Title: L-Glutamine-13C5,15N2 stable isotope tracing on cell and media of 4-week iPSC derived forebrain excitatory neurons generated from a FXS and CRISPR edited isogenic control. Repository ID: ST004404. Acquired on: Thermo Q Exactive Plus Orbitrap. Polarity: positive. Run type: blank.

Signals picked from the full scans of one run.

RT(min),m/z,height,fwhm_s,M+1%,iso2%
13.09,238.115,4.7e5,26,12,-
13.09,396.227,2.7e5,29,-,-
13.09,567.306,1.1e5,9,-,-
13.09,180.136,1.0e5,14,-,-
13.09,197.093,4.9e4,22,-,-
13.09,176.092,4.6e4,12,-,-
13.09,120.102,4.3e4,12,-,-
13.11,393.181,1.5e5,20,-,-
13.11,317.060,7.4e4,26,-,-
13.11,173.165,6.7e4,75,-,-
13.11,182.081,6.4e4,90,-,-
13.11,159.157,5.6e4,7,-,-
13.11,409.169,5.5e4,14,-,-
13.11,213.094,4.6e4,12,-,-
13.11,171.138,4.6e4,13,-,-
13.14,175.125,5.7e5,29,-,-
13.14,387.210,2.7e5,23,29,-
13.14,157.108,2.6e5,25,-,-
13.14,175.044,1.4e5,26,-,-
13.14,368.196,8.4e4,14,-,-
13.14,253.096,7.7e4,25,-,-
13.14,185.184,6.4e4,12,-,-
13.14,138.103,6.3e4,6,-,-
13.14,589.286,6.1e4,10,-,-
13.14,212.165,6.0e4,12,-,-
13.14,208.170,6.0e4,91,-,-
13.16,70.066,5.8e5,43,-,-
13.16,241.065,1.7e5,25,-,-
13.16,175.106,1.6e5,32,-,-
13.16,237.196,6.2e4,119,-,-
13.16,150.103,5.5e4,20,-,-
13.16,150.074,5.3e4,23,-,-
13.16,232.118,5.2e4,10,-,-
13.16,193.122,4.3e4,13,-,-
13.16,105.103,4.1e4,12,-,-
13.18,325.047,1.1e5,36,-,-
13.18,240.112,8.2e4,17,-,-
13.18,235.098,7.2e4,9,-,-
13.18,343.045,6.4e4,27,-,-
13.18,182.118,4.7e4,7,-,-
13.18,75.064,4.4e4,29,-,-
13.18,134.072,4.3e4,12,-,-
13.21,175.144,1.0e5,20,-,-
13.21,175.195,8.6e4,19,-,-
13.21,257.038,6.0e4,14,-,-
13.21,105.034,5.5e4,17,-,-
13.21,135.081,4.0e4,17,-,-
13.23,582.272,5.5e4,12,-,-
13.23,164.107,5.3e4,48,-,-
13.23,182.093,5.1e4,77,-,-
13.23,115.076,4.4e4,10,-,-
13.26,175.136,2.0e5,19,-,-
13.26,286.237,6.5e4,33,-,-
13.26,128.144,6.3e4,25,-,-
13.26,116.082,5.7e4,45,-,-
13.26,142.142,4.1e4,12,-,-
13.28,89.060,6.7e4,93,-,-
13.28,81.070,5.8e4,85,-,-
13.28,400.244,5.3e4,16,-,-
13.28,326.280,5.0e4,29,-,-
13.28,132.105,4.3e4,9,-,-
13.30,175.107,1.1e5,9,-,-
13.30,203.184,4.8e4,14,-,-
13.30,209.128,4.1e4,9,-,-
13.33,119.061,4.8e4,38,-,-
13.33,105.070,4.8e4,29,-,-
13.33,194.154,4.5e4,62,-,-
13.33,111.057,3.8e4,10,-,-
13.38,74.061,9.3e5,26,-,-
13.38,95.061,5.0e5,30,-,-
13.38,163.033,9.4e4,169,-,-
13.38,164.082,5.7e4,43,-,-
13.38,145.934,5.5e4,41,-,-
13.38,254.175,4.9e4,7,-,-
13.38,188.092,4.7e4,13,-,-
13.38,230.175,4.6e4,19,-,-
13.38,157.989,4.2e4,19,-,-
13.40,96.081,9.1e5,16,-,-
13.40,106.053,6.2e4,20,-,-
13.40,114.105,5.6e4,205,-,-
13.40,185.184,4.9e4,9,-,-
13.40,168.123,4.7e4,14,-,-
13.40,258.243,3.6e4,12,-,-
13.42,74.101,4.8e4,13,-,-
13.45,86.097,6.5e5,16,8,-
13.45,201.973,6.0e4,46,-,-
13.45,212.106,5.2e4,19,-,-
13.45,186.912,3.9e4,16,-,-
13.45,232.181,3.5e4,12,-,-
13.47,187.945,4.9e4,16,-,-
13.47,291.640,4.7e4,25,-,-
13.47,311.269,4.4e4,16,-,-
13.47,222.920,3.3e4,9,-,-
13.50,181.031,1.0e5,151,-,-
13.50,134.072,5.9e4,48,-,-
13.50,238.180,5.0e4,29,-,-
13.50,180.138,4.4e4,13,-,-
13.50,113.112,4.1e4,29,-,-
13.52,232.118,5.6e4,71,-,-
13.52,429.278,5.2e4,30,-,-
13.52,232.169,4.1e4,9,-,-
13.52,177.102,3.4e4,19,-,-
13.55,331.147,5.9e4,58,-,-
13.55,159.157,4.1e4,30,-,-
13.55,195.088,4.0e4,9,-,-
13.55,389.345,3.8e4,16,-,-
13.57,203.007,7.2e4,130,-,-
13.57,173.092,6.6e4,103,-,-
13.57,87.045,6.3e4,45,-,-
13.57,221.074,5.5e4,30,-,-
13.57,127.058,5.4e4,28,-,-
13.57,144.077,5.2e4,20,-,-
13.57,130.106,5.0e4,22,-,-
13.57,220.925,4.9e4,19,-,-
13.57,160.901,4.8e4,26,-,-
13.57,105.034,4.8e4,39,-,-
13.59,228.123,5.4e4,35,-,-
13.59,138.103,4.9e4,28,-,-
13.59,133.101,4.8e4,25,-,-
13.59,314.269,4.6e4,28,-,-
13.59,180.087,4.4e4,43,-,-
13.59,284.927,3.8e4,10,-,-
13.62,70.066,4.2e5,10,-,-
13.62,143.118,5.1e4,29,-,-
13.62,170.081,4.6e4,12,-,-
13.64,251.174,5.6e4,33,-,-
13.67,144.982,4.8e5,55,-,-
13.67,187.144,5.4e4,48,-,-
13.67,89.073,3.9e4,17,-,-
13.67,99.100,3.7e4,29,-,-
13.69,311.269,4.5e4,7,-,-
13.69,163.087,4.4e4,19,-,-
13.69,111.057,3.2e4,10,-,-
13.71,185.184,6.2e4,42,-,-
13.71,142.142,4.5e4,22,-,-
13.71,139.098,4.4e4,70,-,-
13.71,102.067,4.2e4,17,-,-
13.71,179.118,3.6e4,10,-,-
13.71,198.001,3.3e4,12,-,-
13.74,113.091,8.3e4,55,-,-
13.74,174.149,4.5e4,17,-,-
13.74,164.092,4.1e4,16,-,-
13.74,135.117,3.9e4,51,-,-
13.79,182.118,4.8e4,60,-,-
13.79,582.272,3.0e4,17,-,-
13.81,252.158,6.0e4,138,-,-
13.81,220.925,5.4e4,84,-,-
13.81,235.180,5.2e4,38,-,-
13.81,192.138,4.5e4,51,-,-
13.81,290.884,3.9e4,12,-,-
13.81,126.076,3.8e4,20,-,-
13.84,182.024,6.3e4,93,-,-
13.84,266.079,5.0e4,129,-,-
13.84,144.077,4.1e4,28,-,-
13.86,153.077,4.5e4,45,-,-
13.88,189.123,4.7e4,7,-,-
13.88,260.072,3.6e4,7,-,-
13.91,223.954,5.9e4,62,-,-
13.91,218.895,5.4e4,76,-,-
13.91,398.265,5.1e4,16,-,-
13.91,297.242,4.6e4,29,-,-
13.91,135.081,4.4e4,25,-,-
13.91,159.100,4.3e4,25,-,-
13.91,132.150,4.2e4,10,-,-
13.91,150.103,4.0e4,29,-,-
13.91,200.201,3.9e4,23,-,-
13.91,133.086,3.3e4,9,-,-
13.91,260.912,3.3e4,7,-,-
13.93,122.007,2.5e5,184,-,-
13.93,389.345,5.1e4,20,-,-
13.96,195.113,4.5e4,38,-,-
13.96,136.112,4.3e4,22,-,-
13.96,97.065,4.2e4,73,-,-
13.96,133.101,3.9e4,22,-,-
13.96,192.102,3.8e4,10,-,-
13.96,186.912,3.5e4,9,-,-
13.98,212.165,4.6e4,16,-,-
13.98,438.841,4.5e4,16,-,-
13.98,179.118,4.5e4,7,-,-
13.98,163.087,4.3e4,46,-,-
13.98,226.180,3.9e4,10,-,-
14.01,160.901,6.2e4,91,-,-
14.01,121.076,5.7e4,33,-,-
14.01,291.640,4.7e4,23,-,-
14.01,258.243,4.5e4,17,-,-
14.01,106.053,4.4e4,42,-,-
14.01,84.064,3.8e4,13,-,-
14.01,230.175,3.7e4,19,-,-
14.03,145.108,2.2e5,28,-,-
14.03,180.044,1.2e5,333,-,-
14.03,153.091,4.9e4,33,-,-
14.03,183.149,4.5e4,46,-,-
14.03,130.106,4.2e4,16,-,-
14.03,142.098,3.8e4,9,-,-
14.03,71.069,3.6e4,19,-,-
14.03,171.077,3.5e4,17,-,-
14.03,211.096,3.3e4,13,-,-
14.05,137.984,1.5e5,188,-,-
14.05,160.965,4.6e4,39,-,-
14.05,199.015,3.8e4,20,-,-
